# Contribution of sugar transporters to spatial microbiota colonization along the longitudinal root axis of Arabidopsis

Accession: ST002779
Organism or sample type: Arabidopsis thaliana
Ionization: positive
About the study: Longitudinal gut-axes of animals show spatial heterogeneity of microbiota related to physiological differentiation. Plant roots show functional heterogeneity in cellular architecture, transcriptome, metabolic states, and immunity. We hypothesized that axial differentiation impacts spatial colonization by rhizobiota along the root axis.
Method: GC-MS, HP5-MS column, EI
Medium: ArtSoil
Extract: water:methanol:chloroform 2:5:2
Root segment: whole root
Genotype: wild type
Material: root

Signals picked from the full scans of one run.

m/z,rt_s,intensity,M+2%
267.001,451,5.7e3,-
130.058,453,1.1e4,-
116.048,453,5.6e3,-
103.058,453,3.0e4,-
191.117,453,2.7e4,8
86.042,453,1.8e4,10
102.037,453,1.5e4,-
146.082,453,1.5e4,-
119.076,453,1.5e4,-
60.031,453,1.4e4,-
104.054,453,1.3e4,-
102.072,453,1.3e4,-
99.038,453,1.1e4,-
171.079,453,7.8e3,-
162.078,453,7.7e3,-
72.039,453,7.4e3,-
61.021,453,7.0e3,-
131.040,453,6.7e3,-
176.094,453,6.4e3,-
100.008,453,5.7e3,-
101.057,453,4.5e3,-
211.002,454,1.2e4,9
253.048,454,3.6e3,-
188.094,456,1.2e4,8
216.089,456,1.0e4,9
172.062,456,8.7e3,-
117.072,456,3.7e3,-
71.086,457,1.2e4,-
85.101,457,6.8e3,-
70.077,457,3.8e3,-
69.070,457,3.7e3,-
75.105,463,4.2e3,-
71.085,466,3.7e3,-
117.073,467,7.7e3,-
127.024,468,1.3e4,-
126.017,468,6.9e3,-
198.032,468,6.2e3,-
100.022,468,6.0e3,-
80.997,468,6.0e3,-
119.049,468,4.3e3,-
